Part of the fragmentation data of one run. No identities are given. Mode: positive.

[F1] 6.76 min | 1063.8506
99.058	3
145.048	20
146.058	5
155.089	4
155.153	3
163.059	14
181.069	3
215.153	3
225.124	3
289.093	9
325.113	100
326.122	19
327.112	5
343.007	3
346.091	4
368.200	3
385.138	3
487.116	4
487.164	49
488.175	10
506.032	3
527.148	3
534.181	3
547.900	3
580.977	3
649.210	21
651.230	3
711.680	4
730.761	3
811.272	10
812.264	3
813.294	4
829.266	3
973.307	5
973.359	4
974.371	5

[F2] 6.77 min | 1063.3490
127.041	4
137.103	2
145.048	30
163.060	31
231.103	3
277.106	3
288.129	2
289.097	4
320.188	3
325.069	5
325.113	100
326.113	6
347.098	2
406.145	2
445.068	2
451.146	3
453.655	3
487.166	24
488.158	5
489.179	2
542.069	4
568.191	2
568.693	2
595.176	2
649.223	19
650.213	3
651.240	2
696.160	2
698.515	4
775.269	2
811.260	9
812.272	5
837.763	2
910.452	3
973.323	5
974.332	5

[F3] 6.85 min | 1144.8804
127.043	6
145.050	18
155.080	12
156.078	5
163.058	14
181.074	8
215.146	5
231.090	7
265.098	5
280.099	5
325.112	100
326.115	9
344.115	6
451.147	8
487.165	44
488.172	15
508.120	5
568.177	6
599.321	8
649.228	8
650.231	12
651.247	7
732.944	5
789.314	6
800.603	5
808.041	5
811.273	19
832.058	6
853.140	5
861.442	6
864.172	5
882.210	6
891.784	6
893.943	6
974.320	7
1049.179	5

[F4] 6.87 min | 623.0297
269.937	5
289.942	6
290.928	4
291.938	5
329.961	4
331.953	11
333.952	4
351.960	9
352.946	3
353.955	5
373.965	5
393.971	21
395.965	5
411.980	3
413.975	15
415.972	14
455.987	20
457.985	6
475.994	23
477.988	35
478.987	5
540.005	86
541.006	10
558.016	30
559.020	4
623.031	100

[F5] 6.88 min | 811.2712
115.042	7
120.946	5
127.039	8
128.043	8
145.048	100
146.049	8
163.059	86
165.913	5
193.095	4
206.080	5
219.079	5
227.085	3
229.071	3
253.067	4
271.083	9
289.101	10
325.114	76
325.295	5
326.117	7
353.017	3
355.059	4
369.151	4
372.063	5
378.027	6
449.988	4
456.965	4
487.185	4
649.207	4
697.164	5
706.263	6
759.738	5

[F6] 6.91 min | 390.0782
109.027	9
110.063	8
110.076	7
112.051	7
125.047	11
129.101	6
130.051	6
136.071	6
144.063	13
144.106	8
148.058	8
149.021	6
154.084	8
164.072	8
168.067	11
174.050	7
176.070	11
178.050	6
192.065	100
194.081	10
209.128	6
210.081	6
211.072	6
212.092	6
213.123	6
220.066	7
238.070	62
249.132	8
256.080	15
257.084	10
285.119	6
326.063	10
330.048	6
335.081	9
354.055	7
372.055	14

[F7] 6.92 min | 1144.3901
116.067	5
127.039	6
145.046	19
145.070	7
163.061	5
164.061	8
238.989	6
286.173	5
290.089	6
290.131	5
325.116	100
326.119	16
327.110	7
348.068	7
354.059	7
456.208	6
487.117	5
487.162	67
488.164	14
489.338	5
515.189	5
649.215	19
650.219	16
667.227	5
716.126	7
811.266	20
811.324	11
812.285	6
887.156	5
889.168	5
973.336	11
974.366	5
983.443	7
999.687	5
1086.887	5
1135.388	5

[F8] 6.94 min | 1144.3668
109.001	5
145.049	5
153.046	4
163.059	14
272.158	3
283.092	4
289.087	4
290.827	3
325.113	100
326.111	8
327.115	5
343.141	3
348.061	5
426.007	3
444.263	3
452.088	3
487.172	21
487.386	3
488.176	6
568.190	6
568.735	3
592.018	3
649.219	27
650.221	6
658.209	2
776.257	4
811.274	9
812.261	3
814.704	3
820.610	3
893.280	3
973.372	4
1055.216	3
1087.334	3

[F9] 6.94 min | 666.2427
105.921	4
115.038	5
127.037	7
145.047	16
163.058	14
164.061	4
182.070	5
249.041	3
309.963	3
325.126	6
326.118	3
332.217	3
333.936	3
373.960	4
414.968	3
437.116	3
455.973	7
478.035	4
491.983	3
509.152	4
539.967	4
622.030	100
623.030	18
626.553	4
634.137	3

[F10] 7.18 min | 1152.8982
97.026	7
136.062	5
145.049	9
163.062	17
164.060	5
254.158	10
262.110	5
281.805	5
289.093	10
325.111	100
326.112	26
327.120	10
347.093	9
348.040	9
348.076	28
385.130	8
437.678	6
451.197	5
487.162	20
488.177	8
633.253	5
645.022	5
649.215	12
811.267	10

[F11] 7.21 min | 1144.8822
136.066	3
145.049	9
163.062	20
289.086	4
325.114	100
326.117	11
327.111	2
348.068	7
349.079	3
350.066	2
434.124	2
439.153	3
487.164	40
487.280	2
488.171	12
489.178	3
568.205	2
649.214	11
650.209	6
651.230	6
731.240	2
811.264	5
812.265	3
815.956	3
826.373	2
950.962	2
973.325	5
974.327	3
1135.391	3

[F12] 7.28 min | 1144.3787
137.065	3
145.047	17
146.053	2
163.060	17
164.061	4
247.085	2
261.118	2
289.095	6
324.757	2
325.111	100
326.115	9
327.112	2
343.128	2
348.076	17
349.057	2
451.149	4
487.164	35
488.170	6
568.209	5
604.933	2
649.210	8
650.227	2
717.247	3
811.275	5
812.295	4
813.285	2
899.130	3
958.139	2
973.316	4
1135.380	3

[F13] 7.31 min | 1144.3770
127.040	4
145.050	11
163.059	15
164.067	3
164.844	2
166.083	3
254.163	3
289.092	6
325.114	100
326.114	15
327.121	3
348.077	13
390.077	3
474.276	3
476.284	3
487.173	52
487.676	4
488.163	12
489.999	3
525.094	3
563.940	2
568.189	7
569.715	3
582.341	3
647.146	3
649.208	15
650.224	13
730.248	4
802.072	4
811.260	10
812.288	4
813.276	5
822.834	3
912.698	3
973.323	6
974.352	3

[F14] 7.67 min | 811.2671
97.027	10
127.039	20
133.025	3
145.022	4
145.050	100
146.053	11
147.051	4
162.945	3
163.061	84
166.823	4
181.071	7
192.011	4
252.978	3
253.072	4
271.086	3
289.089	12
312.137	3
325.112	46
326.114	16
329.184	3
338.068	3
349.073	6
370.058	6
370.924	3
380.176	5
429.900	4
464.843	3
483.107	3
502.149	4
506.265	4
517.146	4
562.822	3
616.662	3
628.532	5
668.799	3
703.153	4

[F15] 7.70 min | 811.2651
97.024	4
99.041	4
109.025	5
114.091	4
127.038	23
145.049	100
146.054	13
147.052	4
150.058	4
163.058	73
165.064	3
175.003	5
181.068	4
253.065	6
255.159	3
271.080	7
273.024	3
289.087	6
325.113	63
326.117	7
348.022	3
348.054	6
351.155	3
354.046	3
374.703	5
390.077	5
467.810	4
482.872	4
486.215	4
511.154	4
562.223	4
569.929	4
629.357	5
664.240	4
693.722	3

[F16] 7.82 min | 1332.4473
145.051	9
154.015	3
163.058	17
165.063	3
191.177	3
265.121	3
289.083	5
290.104	3
324.074	4
325.112	100
326.117	17
327.125	7
348.061	6
371.098	4
431.151	3
451.141	5
463.200	4
487.170	26
488.163	9
489.165	4
515.221	5
640.769	3
649.218	21
650.223	9
758.689	3
811.267	7
812.299	5
977.338	4
996.174	3
1086.426	5
1321.418	3

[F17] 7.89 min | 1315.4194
143.119	5
145.047	16
163.060	29
164.064	5
254.149	6
255.052	6
274.188	6
289.091	12
290.102	6
325.114	100
326.107	6
327.123	7
354.059	8
360.096	7
487.169	47
488.160	8
512.180	5
649.211	17
650.236	10
847.051	5
935.335	6
965.575	6

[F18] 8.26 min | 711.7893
177.085	1
316.161	1
373.181	1
404.109	2
439.125	5
440.127	1
501.123	4
601.761	4
602.256	2
602.756	1
623.751	1
632.759	2
633.261	1
658.791	1
666.801	1
671.786	1
680.794	38
681.294	24
681.793	9
682.302	2
682.801	1
689.786	1
697.799	1
698.308	1
702.788	12
703.289	10
703.792	3
704.291	2
709.346	1
711.793	100

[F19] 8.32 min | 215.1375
103.053	6
110.061	5
112.110	6
118.064	9
120.078	6
121.060	6
122.071	6
123.091	6
125.070	100
125.101	6
126.076	20
127.075	6
130.067	20
134.077	5
135.055	7
137.071	8
141.138	7
143.111	6
144.081	10
147.091	8
154.067	10
157.084	8
158.073	35
159.085	5
168.079	6
169.092	5
170.058	10
170.109	8
171.091	5
173.105	34
175.123	5
195.083	18
196.081	9
198.064	5
202.970	7
213.121	5

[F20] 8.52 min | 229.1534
97.077	10
104.044	5
109.078	8
110.022	6
111.055	8
114.060	6
116.079	9
120.077	8
123.094	12
125.065	5
132.084	5
135.092	9
137.107	6
140.062	6
141.096	7
146.065	7
147.091	8
152.068	13
153.100	10
153.128	9
157.086	6
159.102	6
160.078	6
163.128	7
166.059	6
171.108	7
174.118	7
181.100	26
182.108	8
183.152	13
197.016	6
209.091	15
210.094	5
211.107	9
223.082	6
229.154	100

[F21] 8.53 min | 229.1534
98.057	6
109.078	10
113.040	6
113.103	24
114.094	6
120.082	10
123.094	10
124.040	6
125.068	10
128.099	8
137.107	9
141.101	72
142.103	8
144.044	7
145.043	7
147.051	6
147.090	8
152.073	9
153.100	6
162.089	7
163.117	8
169.101	11
171.110	6
181.111	7
182.103	7
183.110	7
183.154	21
184.105	7
196.088	8
208.103	8
209.105	9
211.086	13
211.106	22
227.101	7
227.141	9
229.153	100

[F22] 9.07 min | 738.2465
274.082	7
312.096	12
348.068	22
357.118	11
358.128	6
383.132	25
556.165	15
602.165	7
641.228	8
645.711	6
654.219	8
654.718	9
663.221	18
663.720	12
672.228	10
672.728	6
676.231	8
685.235	22
685.732	25
686.234	11
693.241	7
694.238	28
694.746	24
695.239	9
698.740	7
707.239	26
707.745	32
708.240	10
716.245	34
716.748	16
717.242	13
720.229	7
729.246	61
729.740	37
730.241	22
738.246	100

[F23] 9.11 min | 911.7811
136.061	8
187.109	2
244.134	2
273.072	2
348.070	100
349.075	10
465.196	2
524.247	2
619.259	2
632.272	2
685.225	2
685.739	3
694.254	2
707.250	4
707.750	4
716.279	2
720.237	2
729.247	10
729.744	3
730.284	3
737.255	3
737.752	3
738.256	32
738.748	20
739.263	7
739.733	4
909.540	2

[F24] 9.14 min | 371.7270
118.086	25
120.079	17
127.086	41
128.091	6
130.047	6
155.082	100
156.084	8
182.047	6
183.149	68
184.148	8
186.106	12
195.146	21
197.127	8
211.144	38
212.145	7
217.131	35
218.134	8
223.145	26
245.128	34
252.131	6
256.142	6
257.129	8
268.165	21
273.158	6
274.152	22
284.138	87
285.145	17
286.100	6
302.147	57
303.157	7
324.226	12
330.216	6
342.197	6
354.181	9
370.064	6
370.212	6

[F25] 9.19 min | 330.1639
106.054	14
112.110	13
113.071	14
114.081	8
118.090	10
124.042	8
126.052	7
129.066	22
130.067	12
130.086	9
137.079	8
138.091	13
139.021	7
141.066	11
144.106	8
149.058	12
154.050	12
155.118	10
162.050	12
165.061	8
168.086	9
171.048	11
172.135	13
183.111	15
183.151	8
197.090	9
197.127	100
198.095	8
198.126	11
229.121	10
237.057	8
238.141	8
265.155	7
284.128	11
311.162	12
312.160	11

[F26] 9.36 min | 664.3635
132.101	5
136.062	20
147.076	26
155.088	6
167.079	5
169.134	25
183.113	5
183.149	5
187.106	8
197.123	15
213.105	5
226.117	5
227.106	7
229.154	24
230.159	9
244.128	100
245.136	21
268.127	5
274.136	5
294.153	7
303.069	5
321.112	7
322.175	10
324.161	6
326.208	18
329.168	5
339.163	5
348.074	22
349.074	5
364.183	6
440.235	6
582.299	5
622.030	16
661.321	6
662.273	5
662.359	5

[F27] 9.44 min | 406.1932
103.056	10
112.072	4
120.081	8
127.111	4
132.103	8
135.089	4
136.076	100
137.077	18
143.067	4
148.061	5
163.010	4
171.075	8
171.112	4
176.066	9
182.084	7
185.094	4
186.092	4
187.074	7
194.077	4
202.087	14
205.095	9
208.070	4
223.077	5
234.167	4
245.130	5
247.110	33
248.113	12
268.123	4
273.062	4
277.047	4
286.122	4
314.118	5
342.112	16
343.113	5
382.185	4
404.099	5

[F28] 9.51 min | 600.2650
102.056	48
129.066	7
130.049	5
133.033	6
136.071	8
150.059	16
181.097	49
183.147	4
191.078	9
197.128	95
198.105	4
198.131	14
201.123	4
209.091	85
210.097	6
215.138	55
217.135	5
225.121	10
229.155	36
243.087	6
243.136	13
244.097	4
244.127	9
247.114	5
263.142	30
264.143	4
279.131	6
310.139	25
338.135	100
339.138	23
340.144	4
392.211	5
423.224	51
424.222	10
451.222	16
452.223	4

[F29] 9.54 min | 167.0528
120.078	14
121.080	15
125.069	10
127.038	12
129.063	9
133.014	43
134.012	12
151.024	100
153.023	21
167.056	12

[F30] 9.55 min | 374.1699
97.102	8
104.052	10
116.074	7
126.055	20
129.065	24
129.103	12
132.101	25
133.030	18
139.054	9
143.074	11
146.064	8
149.058	8
150.060	16
155.123	7
161.073	7
169.131	9
172.113	15
175.038	7
183.091	7
188.067	10
192.008	7
193.134	7
195.121	9
197.130	100
198.134	12
213.115	7
214.101	7
215.125	8
225.125	12
232.068	7
237.925	7
274.032	7
287.118	7
311.203	7
312.158	8
323.174	7

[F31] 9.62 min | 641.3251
120.080	34
156.079	3
181.093	8
183.080	2
183.149	100
184.151	8
189.123	7
201.122	4
209.088	11
211.144	20
212.148	3
217.135	8
218.133	5
229.155	22
230.158	4
232.098	3
244.130	3
245.128	13
266.110	10
267.126	3
286.176	47
328.164	8
330.218	26
331.217	8
356.161	3
358.207	3
385.179	5
425.217	17
426.222	5
433.243	10
453.211	14
454.217	4
538.300	21
539.306	6
566.305	4
639.303	3

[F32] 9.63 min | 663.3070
120.085	2
124.041	2
136.067	3
145.096	2
151.082	2
155.085	2
160.097	2
171.077	3
173.132	3
229.140	2
240.132	2
245.116	6
259.090	2
263.138	3
296.128	2
304.117	3
306.128	2
338.076	2
342.160	2
386.176	2
398.151	3
416.137	2
434.189	2
437.168	2
455.235	3
457.161	2
493.209	4
537.108	2
552.277	2
560.274	12
561.291	4
562.284	2
606.283	5
622.023	5
625.801	2
663.310	100

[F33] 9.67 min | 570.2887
120.080	2
126.054	3
136.061	11
167.115	5
183.113	6
195.114	4
211.106	3
217.131	3
225.122	6
263.104	3
263.138	100
264.139	13
308.165	4
314.193	3
360.191	91
361.195	17
362.198	2

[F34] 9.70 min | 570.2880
120.085	3
126.055	5
127.060	2
136.063	36
167.117	3
183.114	5
195.112	7
211.108	2
225.125	7
230.116	2
263.139	95
264.143	17
281.148	2
308.158	4
360.189	100
361.194	26
362.193	2

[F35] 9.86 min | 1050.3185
97.027	6
97.047	5
127.039	6
145.049	40
163.059	67
206.084	4
289.086	10
299.055	14
317.064	30
318.061	5
318.077	6
325.115	100
326.117	11
327.111	10
395.081	6
402.111	19
443.092	26
444.096	8
461.115	5
479.114	31
483.136	8
487.162	17
488.175	7
564.160	8
574.125	8
596.101	6
605.154	13
641.164	38
642.175	16
649.215	6
767.206	4
803.222	17
804.227	15
929.236	9
965.272	16
966.281	6

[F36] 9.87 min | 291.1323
98.060	39
120.079	7
126.053	24
130.030	6
132.079	5
133.088	7
138.980	5
146.006	6
146.095	5
154.072	6
159.092	7
161.086	6
165.080	5
173.017	14
173.085	31
174.024	5
174.090	10
175.017	7
180.091	6
184.071	5
187.053	10
188.062	6
190.021	5
192.099	5
201.010	18
202.008	5
203.102	5
213.030	7
220.125	5
229.038	100
230.048	17
231.037	9
245.138	8
253.042	5
264.264	7
266.751	5

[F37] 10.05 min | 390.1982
97.029	7
110.033	7
119.935	7
120.082	100
121.088	6
122.056	7
125.046	21
126.052	12
130.065	7
136.059	7
146.055	15
148.073	7
149.064	10
152.114	7
153.056	7
160.047	7
166.087	21
178.095	6
179.002	6
179.056	11
180.096	8
192.064	11
194.064	69
195.065	6
197.130	37
198.126	6
200.067	7
208.066	10
213.058	10
213.154	9
214.128	6
258.074	23
262.046	14
280.057	9
370.165	7
372.115	7

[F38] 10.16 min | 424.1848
98.980	4
118.066	5
120.080	100
123.069	4
124.040	4
128.036	5
129.100	4
131.048	6
147.993	4
159.094	4
166.085	10
168.063	5
168.098	4
171.078	4
174.087	4
179.103	7
186.085	5
193.129	4
205.063	5
205.137	4
211.108	5
212.057	4
231.115	29
237.114	4
250.080	4
250.103	4
266.121	4
272.093	9
292.052	5
313.163	5
318.122	5
326.162	4
344.085	5
387.229	4
406.170	4
416.974	4

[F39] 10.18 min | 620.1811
125.992	2
136.061	3
245.936	3
269.938	4
274.932	4
287.946	4
289.946	5
291.942	3
309.950	6
311.943	4
329.960	3
330.060	2
331.953	11
333.951	4
349.964	3
351.960	8
352.946	3
353.957	3
371.968	4
373.963	3
391.974	4
393.970	23
395.970	5
411.983	2
413.977	16
415.971	16
455.987	17
457.982	6
475.993	23
476.995	2
477.990	39
478.993	4
540.006	100
541.003	8
558.016	28
620.184	4

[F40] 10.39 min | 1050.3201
127.040	14
145.051	25
163.062	33
183.006	9
281.049	9
299.054	22
317.058	16
317.078	19
321.082	8
325.112	100
326.122	13
330.059	30
341.095	8
356.050	7
380.892	7
392.031	6
402.112	19
404.126	8
443.094	22
445.093	6
465.132	8
479.115	31
487.177	20
546.645	7
564.178	11
569.124	10
605.161	9
641.180	17
642.168	12
660.302	6
705.321	7
803.212	11
803.260	15
965.257	9
1047.443	14
1048.432	7

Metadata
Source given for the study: Colostethus panamansis
Mass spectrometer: maXis
Sample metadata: setting: ventral skin; extract: ethyl acetate; medium: R2A broth
Data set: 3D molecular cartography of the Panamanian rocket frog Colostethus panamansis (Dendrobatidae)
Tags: Colostethus panamansis, 3D molecular cartography, skin-associated bacteria
MassIVE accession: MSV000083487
